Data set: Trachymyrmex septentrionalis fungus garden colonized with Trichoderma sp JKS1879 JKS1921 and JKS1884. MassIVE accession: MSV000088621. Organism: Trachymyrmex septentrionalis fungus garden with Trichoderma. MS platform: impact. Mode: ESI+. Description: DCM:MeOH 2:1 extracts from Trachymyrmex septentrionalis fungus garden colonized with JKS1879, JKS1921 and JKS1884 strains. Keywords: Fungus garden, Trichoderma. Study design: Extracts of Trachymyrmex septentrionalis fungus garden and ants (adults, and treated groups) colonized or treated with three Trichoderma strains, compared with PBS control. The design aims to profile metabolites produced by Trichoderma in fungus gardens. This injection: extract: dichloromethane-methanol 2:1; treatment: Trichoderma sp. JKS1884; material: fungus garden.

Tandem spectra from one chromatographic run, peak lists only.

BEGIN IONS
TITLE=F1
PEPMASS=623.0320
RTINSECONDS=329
289.9429 6
331.9548 10
333.9476 4
351.9589 8
353.9551 4
393.9698 19
413.9753 13
415.9719 12
455.9869 18
457.9806 6
475.9937 20
477.9888 34
540.0057 100
541.0079 12
558.0181 28
559.0178 4
623.0324 99
END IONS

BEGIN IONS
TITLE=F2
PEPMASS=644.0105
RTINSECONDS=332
175.0987 3
194.1183 5
273.0937 3
275.0718 2
282.2772 6
283.2805 3
300.2950 5
318.2986 14
331.1876 100
332.1898 24
333.1935 8
335.1634 2
335.2180 81
336.2197 19
341.1842 2
357.2003 3
377.0912 3
383.1963 3
602.0267 4
644.0106 6
END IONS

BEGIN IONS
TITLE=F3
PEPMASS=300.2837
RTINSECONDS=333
103.1031 20
106.0925 20
107.0875 17
109.1102 16
140.1462 97
141.1460 27
159.0776 21
180.1131 18
182.1169 24
193.0449 18
197.1169 15
198.1080 19
209.1555 47
215.1182 19
235.1618 17
254.2815 21
258.0988 16
261.1709 18
270.2825 26
280.1951 18
280.2624 95
281.2627 44
282.2776 100
282.3162 31
283.2859 25
284.2605 17
298.3073 56
298.3480 22
END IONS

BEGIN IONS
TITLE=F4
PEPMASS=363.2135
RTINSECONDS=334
123.1207 6
124.1156 7
126.0631 5
177.0237 6
190.9552 6
197.0831 7
222.1393 6
259.0558 6
267.0545 5
275.0685 5
277.0660 5
282.1659 5
313.1820 16
331.1767 13
345.1992 23
363.2104 100
END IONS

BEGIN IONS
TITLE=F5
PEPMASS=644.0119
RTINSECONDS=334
149.0623 4
331.1873 78
332.1916 21
333.2007 3
334.0775 2
335.2192 100
336.2220 10
337.1044 13
337.2183 3
602.0238 3
644.0161 2
END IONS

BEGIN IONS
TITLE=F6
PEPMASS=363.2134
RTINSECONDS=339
105.0753 8
123.0146 6
129.0580 7
131.0768 7
144.0968 7
145.0542 9
146.0724 7
149.0672 7
149.1029 7
159.0638 8
169.0582 7
179.1044 7
197.0466 7
218.0668 6
218.1039 13
250.1164 7
293.1061 8
301.0044 7
306.2745 6
315.2028 7
318.1928 7
329.0598 7
331.1976 7
332.1961 8
341.1885 6
353.2928 7
358.0172 10
363.2151 100
END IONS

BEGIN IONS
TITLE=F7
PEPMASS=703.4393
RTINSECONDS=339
129.1077 4
132.0979 4
143.0812 4
151.0398 4
257.1301 4
266.1892 9
279.1345 4
331.1914 6
333.2031 25
334.2096 6
335.2151 10
347.1022 6
357.1894 4
363.2153 100
364.2155 26
365.2037 7
366.2021 4
386.2069 4
393.2213 16
393.8158 4
394.2451 4
395.2241 4
410.3025 4
539.3196 8
606.0596 5
644.0211 8
695.3151 4
701.3743 48
END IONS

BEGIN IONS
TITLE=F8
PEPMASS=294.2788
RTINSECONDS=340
95.0505 11
95.0890 46
105.0775 14
107.0540 25
107.0891 14
109.0669 15
109.1069 21
113.0788 12
121.0728 33
122.0720 10
132.0935 11
142.1579 11
145.0582 12
145.1062 15
147.1189 17
150.0959 10
151.1145 23
165.1260 22
168.1449 12
175.0243 11
177.1371 13
193.0397 12
202.1084 18
203.1167 13
237.1524 18
264.2735 25
275.1950 11
294.2805 100
END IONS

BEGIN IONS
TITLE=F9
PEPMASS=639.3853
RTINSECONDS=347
329.1711 9
331.1866 100
332.1909 22
333.2048 38
334.2061 5
END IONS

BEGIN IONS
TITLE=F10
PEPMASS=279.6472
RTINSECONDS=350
95.0930 9
104.1128 25
112.9940 7
125.0036 11
131.0063 11
139.0387 5
149.0164 18
149.1343 4
154.9403 4
161.1048 4
167.0265 17
181.0274 7
184.0744 100
185.0818 5
190.9649 13
192.9594 9
198.9704 9
210.9702 5
216.9796 27
228.9773 28
240.0981 13
241.1058 4
244.0239 8
246.9876 6
254.9935 5
258.0406 10
276.0606 4
277.2186 4
END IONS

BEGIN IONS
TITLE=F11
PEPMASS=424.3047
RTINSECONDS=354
112.0436 4
124.0431 73
125.0422 2
140.0379 6
184.0782 5
213.0446 2
424.3051 100
END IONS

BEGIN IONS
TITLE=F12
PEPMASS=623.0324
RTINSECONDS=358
269.9391 4
287.9474 5
289.9422 5
290.9284 4
291.9383 4
329.1727 4
329.9600 4
331.9536 12
333.9506 4
351.9591 8
353.9544 4
373.9636 4
393.9704 19
395.9651 4
413.9763 14
415.9709 13
455.9879 19
457.9844 6
475.9927 20
477.9883 41
478.9895 5
540.0059 100
541.0082 12
558.0163 32
559.0195 4
623.0330 98
END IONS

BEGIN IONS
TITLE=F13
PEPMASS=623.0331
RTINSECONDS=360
125.9952 4
289.9437 6
290.9276 4
329.9573 4
331.9535 11
351.9606 7
353.9557 4
373.9637 4
393.9700 20
395.9665 4
413.9778 13
415.9722 16
455.9877 16
457.9812 7
475.9936 23
477.9899 42
478.9863 4
540.0058 98
541.0068 10
558.0170 31
559.0220 4
623.0324 100
END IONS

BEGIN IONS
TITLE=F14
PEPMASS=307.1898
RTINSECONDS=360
104.1118 7
107.0543 6
121.0333 9
125.0640 13
125.1013 7
131.0904 8
142.0815 6
143.0720 7
145.0664 6
145.1064 8
147.0842 14
154.9418 6
159.0847 11
173.1015 30
175.1170 6
177.0940 11
177.1303 6
179.0918 7
184.0756 37
186.1066 11
187.1102 6
190.9604 6
191.1087 37
205.1219 10
216.9784 7
228.9773 10
243.1750 100
244.1813 23
END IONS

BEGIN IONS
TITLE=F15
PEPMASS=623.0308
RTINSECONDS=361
289.9434 7
290.9279 4
291.9398 4
324.2250 4
329.9580 4
331.9523 12
333.9495 4
351.9605 9
373.9647 4
393.9702 18
395.9669 4
413.9756 15
415.9716 13
455.9868 18
457.9843 7
475.9936 19
477.9883 41
540.0064 95
541.0091 10
558.0173 33
623.0326 100
END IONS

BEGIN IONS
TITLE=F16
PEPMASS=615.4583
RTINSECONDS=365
121.1073 3
131.0869 2
133.0934 3
135.1191 2
151.1528 2
261.1200 3
288.2058 2
301.2141 17
302.2126 2
319.2233 100
320.2266 17
335.1813 5
END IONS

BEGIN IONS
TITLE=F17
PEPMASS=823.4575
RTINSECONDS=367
103.0600 4
111.0872 5
124.1199 5
128.0715 9
147.0868 5
185.0879 6
187.9599 5
215.1413 5
257.0507 5
257.1131 93
258.1172 23
271.1372 6
284.1609 12
285.1675 5
317.1880 4
328.1896 9
341.2231 9
342.2033 24
343.2037 4
369.1739 7
369.2115 11
370.1954 100
371.2031 18
375.2557 5
376.2413 5
391.2047 5
455.2554 34
456.2549 16
END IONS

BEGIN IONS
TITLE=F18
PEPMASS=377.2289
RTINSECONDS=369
119.0910 2
123.1206 3
129.0734 3
136.1194 2
195.0754 2
221.0860 2
221.1517 2
267.0439 2
276.2281 2
277.2316 2
293.1903 2
302.1861 2
313.1755 39
314.1779 6
315.1800 4
316.0334 2
330.1754 2
333.1723 4
339.1923 2
341.2078 2
345.2061 10
346.2069 3
353.1949 3
360.2781 2
368.3517 2
374.2654 2
375.2884 2
377.2289 100
END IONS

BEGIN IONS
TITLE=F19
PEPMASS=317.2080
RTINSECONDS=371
101.0654 5
102.0966 5
107.0885 6
115.0339 12
121.1054 8
138.1364 5
144.0868 5
170.0925 6
183.1206 5
188.0695 6
190.0604 5
193.0511 5
198.1034 5
202.1072 8
206.0528 5
247.0907 6
298.3242 6
315.1965 10
317.2064 100
END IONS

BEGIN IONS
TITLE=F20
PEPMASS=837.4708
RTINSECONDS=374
102.0597 3
142.0903 11
185.0897 4
215.1408 4
243.1349 4
257.1104 5
271.1291 100
272.1298 21
273.1313 5
284.1602 6
328.1762 6
328.2007 5
339.1922 2
356.2155 10
357.2165 2
365.1371 5
369.2139 15
370.2029 4
383.2276 4
384.2115 70
385.2180 15
386.2270 6
455.2587 3
456.2512 3
469.2685 41
470.2675 11
544.3382 3
835.2922 3
END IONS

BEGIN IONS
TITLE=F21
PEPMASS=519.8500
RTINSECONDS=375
118.1268 17
129.1058 11
184.0753 13
184.1718 24
200.1061 7
212.1660 79
213.1687 10
214.1200 9
242.1504 9
257.1255 12
269.1862 100
270.1898 18
271.1414 16
271.1771 14
282.1823 9
299.1711 26
328.1974 10
340.2596 25
356.1925 25
367.2321 12
368.2521 47
369.2554 10
370.2070 6
384.2234 10
441.2462 6
441.2784 13
453.3046 17
469.2733 10
END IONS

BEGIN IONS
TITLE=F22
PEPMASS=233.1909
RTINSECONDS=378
107.0536 100
108.0570 9
121.0683 15
122.0749 3
135.0844 37
136.0899 3
149.1022 3
155.0692 3
163.1156 10
END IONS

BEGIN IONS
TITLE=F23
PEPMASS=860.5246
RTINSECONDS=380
256.1296 20
257.1292 5
296.1977 19
355.1958 53
356.1996 10
357.2093 7
371.2302 9
381.2478 32
382.2559 10
440.2501 100
441.2544 22
442.2615 21
509.3049 12
510.3134 5
568.3092 19
581.3681 5
594.4011 6
612.4064 85
613.4041 28
614.4124 7
626.4237 5
666.4193 12
667.3735 46
668.3817 21
669.3865 11
738.4241 16
823.4671 17
824.4768 7
END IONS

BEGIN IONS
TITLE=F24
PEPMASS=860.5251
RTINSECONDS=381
246.1822 5
256.1280 13
296.1983 18
355.1979 45
356.2005 11
381.2477 37
382.2515 10
440.2502 86
441.2534 16
442.2635 12
509.3102 21
510.3069 7
568.3115 14
581.3730 6
612.4092 10
626.4244 100
627.4274 33
628.4217 8
653.3630 55
654.3677 16
655.3776 7
666.4227 14
667.4212 5
724.3992 22
725.4032 9
809.4547 26
810.4562 11
822.5095 5
END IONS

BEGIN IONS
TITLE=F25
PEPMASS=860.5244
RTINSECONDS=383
256.1314 27
296.1974 28
297.1993 11
355.1965 80
356.1989 16
381.2492 44
382.2512 11
440.2474 88
441.2492 23
442.2631 23
454.2645 27
509.3104 32
510.3051 9
612.4025 34
613.4057 11
626.4230 100
627.4254 23
653.3590 57
654.3657 19
655.3751 14
666.4204 21
667.3752 21
724.3932 25
725.4050 12
738.4214 11
809.4507 25
810.4602 11
823.4846 10
END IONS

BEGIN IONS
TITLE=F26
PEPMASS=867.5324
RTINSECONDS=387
256.1296 25
296.1965 20
355.1961 61
356.2013 15
357.2082 9
381.2497 40
382.2525 10
440.2503 100
441.2532 29
442.2607 31
443.2666 6
454.2648 23
509.3069 21
568.3065 18
612.4103 16
626.4232 99
627.4241 35
628.4305 7
666.4186 10
667.3799 66
668.3825 26
669.3866 13
681.3942 10
737.4545 7
738.4165 17
822.5125 7
823.4717 26
824.4712 10
END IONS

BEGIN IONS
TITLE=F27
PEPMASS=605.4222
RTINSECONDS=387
95.0538 2
115.0997 3
126.0267 4
128.0753 2
142.0868 3
183.1527 5
209.1379 3
211.1467 9
215.1742 10
219.1724 3
221.1198 3
234.1152 2
243.1414 3
271.1286 5
280.2549 3
293.2079 3
297.2384 10
311.1530 3
324.2119 4
347.2420 3
351.1882 3
358.2380 2
371.2138 3
384.2244 7
409.2726 3
504.2702 3
603.3984 3
605.4249 100
END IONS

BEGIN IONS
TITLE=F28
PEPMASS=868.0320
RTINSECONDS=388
256.1292 44
296.1969 45
313.1872 12
355.1972 74
356.1979 12
381.2466 39
440.2473 100
441.2481 17
442.2619 32
454.2657 40
455.2617 10
509.3070 22
510.3089 17
568.3124 17
569.3065 10
581.3588 14
612.4098 26
626.4230 76
627.4261 33
628.4315 10
666.4200 17
667.3801 76
668.3745 24
669.3875 16
681.3893 12
738.4171 32
823.4747 15
824.4744 11
END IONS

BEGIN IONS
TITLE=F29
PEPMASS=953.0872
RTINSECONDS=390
270.1438 5
282.1821 10
341.2056 90
342.2090 19
355.1971 25
356.2021 6
357.1807 11
374.2470 5
395.2664 5
440.2524 42
441.2541 12
523.3238 7
651.3832 7
653.3674 33
653.4057 43
654.4138 22
655.4143 8
659.4239 63
660.4238 15
738.4168 33
739.4148 16
755.4722 5
768.4989 100
769.5043 45
770.5047 15
777.4437 8
851.5031 14
938.5429 6
END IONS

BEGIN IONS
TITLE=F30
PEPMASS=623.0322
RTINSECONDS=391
245.9377 4
269.9367 5
287.9468 4
289.9434 8
290.9264 4
291.9395 4
331.9536 12
351.9579 9
353.9554 5
391.9728 4
393.9694 22
395.9663 4
413.9766 15
415.9714 13
455.9867 18
457.9816 7
475.9939 24
477.9893 38
478.9866 5
540.0052 100
541.0095 13
558.0155 35
559.0178 5
623.0317 92
END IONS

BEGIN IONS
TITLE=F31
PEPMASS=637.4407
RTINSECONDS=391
128.0753 3
169.1364 5
197.1307 18
199.1086 24
200.1103 4
214.1201 5
228.1705 3
242.1510 5
270.1448 26
282.1819 16
283.1794 2
299.1713 9
300.1739 2
319.2240 5
327.2040 3
339.2000 3
341.2059 100
342.2089 22
343.2122 3
345.2043 3
353.2147 2
355.1969 18
356.1987 3
356.2281 3
384.2206 8
395.2709 2
412.2545 2
440.2472 6
END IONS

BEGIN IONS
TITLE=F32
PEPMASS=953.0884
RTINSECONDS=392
270.1443 3
282.1814 6
355.1969 13
356.2013 3
374.2379 6
395.2637 4
440.2491 26
441.2530 6
484.3150 2
523.3239 5
568.3071 4
651.3839 5
653.3624 20
654.3644 7
655.3711 2
738.4139 32
739.4185 12
740.4163 3
768.4990 100
769.5013 41
770.5038 11
771.5056 2
851.4988 12
852.5042 5
938.5351 4
END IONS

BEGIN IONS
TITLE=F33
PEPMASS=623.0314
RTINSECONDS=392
269.9378 4
289.9441 7
290.9291 4
291.9373 4
329.9597 4
331.9531 11
351.9596 9
353.9535 4
393.9693 23
395.9666 4
413.9770 14
415.9716 15
455.9864 19
457.9826 5
475.9927 20
477.9892 38
478.9883 5
540.0063 100
541.0090 12
558.0163 33
559.0195 4
623.0323 98
END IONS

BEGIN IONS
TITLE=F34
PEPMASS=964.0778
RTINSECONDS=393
229.1605 3
270.1461 8
282.1800 3
355.2000 28
356.1977 5
374.2396 4
395.2674 3
396.2213 4
440.2491 37
441.2516 12
442.2494 2
568.3079 5
653.3607 27
654.3707 9
655.3505 3
673.3653 2
738.4150 36
739.4171 17
740.4188 4
768.4971 27
769.5008 14
770.5103 4
790.4796 100
791.4832 44
792.4904 13
851.4944 11
852.5037 7
938.5234 5
END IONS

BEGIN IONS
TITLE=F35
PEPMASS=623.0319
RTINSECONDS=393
125.9952 4
247.9337 3
269.9356 4
287.9477 5
289.9436 8
290.9284 3
291.9383 4
309.9507 5
311.9443 3
329.9572 6
331.9539 13
333.9495 4
351.9590 8
353.9545 4
373.9639 4
393.9695 21
395.9640 5
413.9765 17
415.9724 14
455.9870 23
457.9832 7
475.9937 26
477.9878 40
478.9886 5
540.0058 100
541.0096 10
558.0162 34
623.0327 81
END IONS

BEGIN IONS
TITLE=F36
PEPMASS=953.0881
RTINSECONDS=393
270.1457 5
282.1816 9
355.1927 30
356.2047 6
357.2120 3
374.2387 9
395.2635 11
440.2493 35
441.2513 10
484.3109 3
523.3195 7
568.3086 5
651.3896 7
653.3597 22
654.3616 9
680.4391 3
738.4165 37
739.4169 16
740.4162 3
751.4661 4
768.5006 100
769.5064 54
770.5034 13
793.5378 3
851.4969 13
852.5012 6
938.5326 3
939.5423 4
END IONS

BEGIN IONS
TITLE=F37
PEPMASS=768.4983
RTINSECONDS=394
116.0785 2
146.0982 4
169.1359 5
171.1570 2
184.0741 5
195.0004 3
197.1290 19
226.1134 3
229.1591 4
246.1837 6
257.1224 2
282.1813 42
283.1830 3
319.2234 100
320.2257 20
321.2324 8
325.1812 2
339.2010 4
340.1875 2
341.2026 3
356.2280 9
357.2176 3
395.2646 7
396.2618 4
417.0451 2
523.3265 5
651.3832 3
768.4947 11
END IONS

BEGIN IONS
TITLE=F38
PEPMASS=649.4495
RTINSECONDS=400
103.0683 4
165.0884 3
176.1524 4
183.1128 5
186.1201 3
189.0252 3
193.1168 3
199.1082 5
199.1418 4
200.1263 3
209.1157 4
270.1509 4
276.1991 4
289.1890 3
307.1893 4
316.2259 4
341.2071 3
351.2936 3
390.0023 3
419.2081 4
446.3607 3
456.3069 5
467.3101 12
468.3156 5
513.1867 3
597.3129 3
647.3550 3
649.4493 100
END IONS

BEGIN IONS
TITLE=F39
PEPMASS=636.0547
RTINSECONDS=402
169.1355 11
197.1295 25
199.1091 60
200.1128 6
214.1194 10
229.1551 7
242.1492 13
270.1457 100
271.1486 13
282.1819 75
283.1842 10
299.1714 28
327.2011 10
355.1978 94
356.2010 16
357.2081 7
375.2242 7
384.2224 22
392.1710 8
395.2651 15
396.2668 6
412.2543 8
440.2482 35
441.2548 8
481.2767 8
497.3115 6
523.3225 7
566.3286 5
END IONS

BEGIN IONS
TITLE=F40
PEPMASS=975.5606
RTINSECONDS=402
270.1436 4
282.1851 3
355.1986 19
356.2134 3
440.2487 32
441.2552 8
498.2973 5
568.3003 4
653.3590 28
654.3683 7
738.4164 27
739.4274 12
769.4778 34
770.4897 12
771.4860 4
791.4627 70
792.4688 39
793.4724 18
807.4427 9
808.4315 6
851.5031 14
852.4977 6
938.5294 7
940.5342 3
972.0494 9
972.5592 15
973.0656 8
975.5667 100
END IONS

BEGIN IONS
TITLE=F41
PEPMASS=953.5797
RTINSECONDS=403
270.1455 5
282.1815 11
355.1973 20
356.2002 5
357.2093 2
375.2222 6
395.2634 9
399.2590 3
440.2502 33
441.2532 8
484.3138 3
523.3224 8
524.3274 3
568.3089 5
652.3667 6
653.3607 28
654.3639 10
655.3655 2
697.4221 3
738.4147 36
739.4161 14
740.4208 3
769.4821 100
770.4846 44
771.4876 10
851.4986 12
852.5054 5
938.5330 4
END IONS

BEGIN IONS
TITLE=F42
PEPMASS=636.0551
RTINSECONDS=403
128.0745 13
169.1345 15
197.1292 32
199.1079 76
199.1476 10
200.1105 11
209.1174 22
214.1206 11
229.1503 13
242.1489 17
258.1084 10
270.1447 100
271.1453 15
282.1803 80
283.1854 13
299.1719 26
327.2039 11
355.1977 82
356.2013 12
367.2747 9
384.2249 26
392.1708 13
394.1702 9
395.2638 11
440.2472 51
441.2561 10
481.2776 12
494.2467 12
END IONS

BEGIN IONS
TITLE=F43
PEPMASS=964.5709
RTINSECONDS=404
163.0023 5
229.1599 5
270.1446 9
282.1799 6
309.2147 5
341.1971 6
355.1963 22
356.1946 6
395.2617 8
440.2485 45
441.2557 13
483.3049 8
507.3036 5
523.3246 6
568.3170 7
569.3224 5
653.3694 17
654.3676 16
738.4202 31
739.4367 13
769.4812 16
791.3995 10
791.4685 100
792.4038 10
792.4628 40
793.4561 15
851.5028 12
938.5339 5
END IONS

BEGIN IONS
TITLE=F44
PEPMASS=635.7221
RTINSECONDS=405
175.1500 10
177.0904 9
177.1684 8
184.0797 10
199.1074 14
200.1122 7
209.1201 33
210.1186 9
243.1753 8
245.1948 8
270.1468 28
282.1799 25
289.1944 8
291.1962 10
293.2093 20
299.1662 15
309.2117 8
318.9522 8
319.2182 11
337.2304 7
341.2080 100
342.2136 33
354.2036 10
355.1976 21
384.2172 10
394.1631 7
440.2484 21
448.2688 8
END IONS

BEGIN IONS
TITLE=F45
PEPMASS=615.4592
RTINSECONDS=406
107.0632 8
115.1159 9
159.1219 7
171.1188 10
175.1122 6
188.0953 6
195.1055 7
199.1232 8
203.1205 7
223.1360 6
246.1970 8
269.1487 6
273.1837 11
287.1987 7
307.1856 8
317.1244 6
319.2222 100
320.2310 18
321.2407 31
355.2492 6
358.2648 7
368.2675 6
486.3972 6
556.4026 6
559.0438 7
581.4340 7
589.2615 6
615.4536 8
END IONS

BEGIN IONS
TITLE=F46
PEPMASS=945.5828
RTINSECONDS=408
229.1537 5
282.1808 16
355.1974 20
356.2009 9
357.2126 7
383.2577 7
395.2624 9
440.2488 26
441.2544 8
467.3081 5
468.3195 5
481.2980 7
499.2926 4
523.3174 7
568.3052 5
652.3683 11
653.3607 21
654.3695 9
681.4197 3
738.4199 26
739.4189 11
740.4227 4
769.4843 100
770.4869 52
771.4952 11
851.4949 12
922.5462 10
923.5340 7
END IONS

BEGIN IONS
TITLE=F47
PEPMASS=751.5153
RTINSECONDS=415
119.0906 1
120.0827 1
133.0854 2
134.0740 1
135.0955 1
169.1019 1
177.1120 1
178.1175 1
183.0042 1
184.0723 2
185.0742 1
195.0685 1
197.0564 1
212.1395 1
237.1950 1
258.0500 1
261.0424 1
284.3281 3
285.3409 1
308.2069 1
321.2378 2
331.1959 1
341.1995 1
414.2105 1
467.3038 2
611.5468 1
734.5427 1
751.5181 100
END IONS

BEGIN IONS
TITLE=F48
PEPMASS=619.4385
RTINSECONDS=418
248.9793 2
269.9386 3
274.9307 2
287.9492 3
289.9434 5
290.9245 3
291.9428 2
311.9449 3
329.9570 2
331.9524 8
351.9611 8
353.9521 4
373.9598 4
391.9746 3
393.9691 18
395.9626 3
413.9754 14
414.9660 2
415.9715 11
416.9593 3
455.9862 16
457.9830 5
475.9938 19
477.9880 31
540.0063 73
541.0076 4
558.0156 26
619.4384 100
END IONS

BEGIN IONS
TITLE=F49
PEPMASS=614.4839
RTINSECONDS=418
133.0896 100
143.1199 13
177.1127 44
184.1712 26
212.1645 95
213.1945 12
221.1384 14
257.1265 12
265.1627 10
269.1852 87
270.1960 10
270.2245 25
271.1371 16
271.1758 19
282.1773 10
284.3313 21
299.1682 13
340.2637 24
341.2606 10
355.2696 16
356.1894 14
368.2538 46
369.2487 10
372.2398 10
415.2518 41
416.2552 12
453.3038 16
568.3840 38
END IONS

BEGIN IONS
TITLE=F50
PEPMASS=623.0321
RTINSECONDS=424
269.9373 4
289.9433 6
290.9287 4
291.9393 4
331.9552 10
333.9495 5
351.9600 7
353.9553 4
373.9645 5
393.9694 23
395.9661 5
413.9752 16
415.9713 16
455.9855 18
457.9821 7
475.9915 21
477.9881 40
478.9864 5
540.0059 100
541.0074 12
558.0151 34
559.0236 4
623.0320 94
END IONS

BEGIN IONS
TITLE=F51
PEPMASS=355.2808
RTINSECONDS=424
97.0658 1
100.0787 1
118.0798 1
121.0322 1
135.1189 1
146.0736 1
147.1243 1
148.0928 1
163.1484 1
173.0786 3
177.1599 1
178.0969 1
179.0294 1
184.1019 1
185.9538 1
203.0630 1
203.1433 1
253.1616 2
263.1935 1
263.2406 1
267.2500 1
282.3128 2
290.1046 1
298.3405 2
302.2455 1
336.3665 4
337.3705 2
355.2815 100
END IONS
